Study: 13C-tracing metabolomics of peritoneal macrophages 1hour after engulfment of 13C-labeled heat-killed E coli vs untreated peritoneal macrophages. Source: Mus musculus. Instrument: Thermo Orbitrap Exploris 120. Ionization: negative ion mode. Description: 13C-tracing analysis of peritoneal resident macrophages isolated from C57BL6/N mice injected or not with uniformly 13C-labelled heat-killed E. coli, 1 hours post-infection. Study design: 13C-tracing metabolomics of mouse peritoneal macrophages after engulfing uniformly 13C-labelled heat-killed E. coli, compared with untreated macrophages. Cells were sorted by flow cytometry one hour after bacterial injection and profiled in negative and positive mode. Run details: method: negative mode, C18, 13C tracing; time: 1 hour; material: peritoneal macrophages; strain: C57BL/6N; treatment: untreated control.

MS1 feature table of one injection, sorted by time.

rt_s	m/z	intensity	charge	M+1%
137	333.220	2.4e5	-	-
137	551.363	2.3e5	-	-
137	732.482	2.3e5	-	-
137	397.254	2.1e5	-	-
137	160.038	2.1e5	-	-
137	777.564	2.0e5	-	-
137	275.114	1.5e5	-	-
137	343.177	1.5e5	-	-
137	533.420	1.2e5	-	-
138	528.274	3.5e5	-	-
138	353.270	3.1e5	-	-
138	435.260	2.0e5	-	-
138	501.398	1.9e5	-	-
138	698.513	3.2e5	-	-
138	842.981	2.4e5	-	-
138	227.015	2.0e5	-	-
138	774.527	1.9e5	-	-
138	87.617	1.4e5	-	-
138	390.330	2.1e5	-	-
138	359.171	1.3e5	-	-
138	505.375	8.3e5	1	31
138	793.503	6.1e5	1	49
138	446.242	2.1e5	-	-
138	66.010	1.9e5	-	-
138	427.343	1.8e5	-	-
138	431.320	1.4e5	-	-
139	166.040	5.9e5	-	-
139	167.038	5.3e5	-	-
139	149.010	4.1e5	-	-
139	454.274	3.9e5	-	-
139	614.563	2.6e5	-	-
139	389.282	2.4e5	-	-
139	673.563	2.3e5	-	-
139	287.114	2.0e5	-	-
139	733.503	1.9e5	-	-
139	814.558	1.9e5	-	-
139	423.074	3.6e5	-	-
139	881.519	3.1e5	-	-
139	91.058	2.8e5	-	-
139	425.071	2.8e5	-	-
139	892.608	1.7e5	-	-
139	825.538	3.0e5	-	-
139	629.003	2.6e5	-	-
139	907.534	1.7e5	-	-
139	738.541	1.5e5	-	-
139	689.495	1.3e5	-	-
139	742.511	1.2e5	-	-
139	283.228	4.8e5	-	-
139	495.442	1.7e5	-	-
139	369.301	1.5e5	-	-
139	843.482	1.2e5	-	-
139	807.519	1.1e5	-	-
140	281.249	2.9e5	-	-
140	439.256	1.8e5	-	-
140	487.268	1.1e5	-	-
140	761.559	1.0e5	-	-
140	699.497	3.8e5	-	-
140	688.492	3.4e5	-	-
140	701.513	3.2e5	-	-
140	765.507	2.1e5	-	-
140	611.329	1.5e5	-	-
140	215.165	1.4e5	-	-
140	684.462	1.7e5	-	-
140	381.260	1.5e5	-	-
140	467.276	1.3e5	-	-
140	339.194	1.2e5	-	-
140	841.580	1.2e5	-	-
141	389.280	2.7e5	-	-
141	385.296	2.2e5	-	-
141	303.145	1.0e5	-	-
141	327.191	2.5e5	-	-
141	441.358	2.3e5	-	-
141	781.502	1.8e5	-	-
141	723.497	1.7e5	-	-
141	775.513	1.4e5	-	-
141	745.502	1.2e5	-	-
141	475.382	1.1e5	-	-
141	469.283	6.3e5	-	-
141	728.561	5.9e5	-	-
141	211.170	2.4e5	-	-
141	772.512	2.3e5	-	-
141	710.477	2.3e5	-	-
141	344.175	2.2e5	-	-
141	390.294	1.8e5	-	-
141	353.216	1.8e5	-	-
141	721.640	1.7e5	-	-
141	460.355	1.6e5	-	-
141	716.496	1.6e5	-	-
141	245.067	1.3e5	-	-
141	765.527	6.4e5	-	-
141	408.269	4.1e5	-	-
141	313.275	4.0e5	-	-
141	769.502	3.8e5	-	-
141	783.518	2.5e5	-	-
141	689.496	2.3e5	-	-
141	269.103	1.4e5	-	-
141	389.256	1.4e5	-	-
141	128.010	1.2e5	-	-
142	79.957	1.9e5	-	-
142	590.267	1.8e5	-	-
142	368.193	1.5e5	-	-
142	541.466	1.4e5	-	-
142	395.317	1.2e5	-	-
142	379.244	2.2e5	-	-
142	389.345	1.7e5	-	-
142	187.134	1.6e5	-	-
142	742.511	1.6e5	-	-
142	285.135	1.5e5	-	-
142	871.549	5.6e5	1	45
142	367.285	5.2e5	-	-
142	323.169	2.0e5	-	-
142	331.140	1.7e5	-	-
142	838.560	4.2e5	-	-
142	299.223	3.3e5	-	-
142	315.254	2.6e5	-	-
142	842.591	1.7e5	-	-
142	719.633	1.6e5	-	-
142	806.502	1.6e5	-	-
142	393.313	1.4e5	-	-
143	342.178	5.1e5	-	-
143	389.283	2.4e5	-	-
143	713.495	1.8e5	-	-
143	777.564	1.7e5	-	-
143	579.358	1.5e5	-	-
143	341.206	1.4e5	-	-
143	183.012	1.1e5	-	-
143	756.518	2.6e5	-	-
143	203.056	1.3e5	-	-
143	265.143	1.2e5	-	-
143	126.936	2.0e5	-	-
143	160.038	1.8e5	-	-
143	729.508	1.5e5	-	-
143	279.164	1.5e5	-	-
143	270.216	1.3e5	-	-
144	98.025	1.7e5	-	-
144	115.004	1.5e5	-	-
144	673.563	6.8e5	1	48
144	565.342	1.7e5	-	-
144	773.533	1.6e5	-	-
144	114.020	1.5e5	-	-
144	673.482	6.7e5	-	-
144	786.508	6.6e5	1	43
144	361.187	6.6e5	-	-
144	301.166	5.9e5	-	-
144	607.443	4.2e5	-	-
144	805.503	2.6e5	-	-
144	93.021	2.6e5	-	-
144	793.537	2.5e5	1	56
144	729.564	2.5e5	-	-
144	538.378	2.0e5	-	-
144	189.041	1.6e5	-	-
144	487.268	1.5e5	-	-
144	439.256	1.4e5	-	-
144	569.329	1.4e5	-	-
144	331.177	1.3e5	-	-
144	87.617	1.1e5	-	-
144	425.328	4.6e5	-	-
144	909.550	2.1e5	-	-
144	401.141	2.0e5	-	-
144	754.503	2.0e5	-	-
144	557.333	1.8e5	-	-
144	337.143	1.7e5	-	-
144	745.529	1.6e5	-	-
144	755.507	1.6e5	-	-
144	795.551	1.3e5	-	-
144	160.070	1.3e5	-	-
144	702.516	1.2e5	-	-
145	242.176	1.9e5	-	-
145	333.220	1.5e5	-	-
145	371.317	4.3e5	-	-
145	315.145	1.9e5	-	-
145	847.550	1.9e5	1	81
145	285.244	1.2e5	-	-
145	211.134	1.2e5	-	-
145	768.555	4.7e5	1	50
145	89.024	2.7e5	-	-
145	627.539	2.4e5	-	-
145	872.695	2.0e5	-	-
145	603.448	1.7e5	-	-
145	72.993	1.4e5	-	-
145	487.346	2.1e5	-	-
145	721.482	1.6e5	-	-
145	259.082	1.5e5	-	-
146	427.306	1.4e5	-	-
146	207.012	4.0e5	-	-
146	721.501	2.2e5	-	-
146	227.015	2.0e5	-	-
146	654.462	1.7e5	-	-
146	127.076	1.6e5	-	-
146	328.184	1.6e5	-	-
146	470.287	1.5e5	-	-
146	266.151	5.2e5	-	-
146	714.509	4.2e5	-	-
146	342.173	2.4e5	-	-
146	612.386	2.4e5	-	-
146	842.591	2.2e5	-	-
146	85.725	2.0e5	-	-
146	577.433	1.6e5	-	-
146	285.134	1.5e5	-	-
146	368.193	1.3e5	-	-
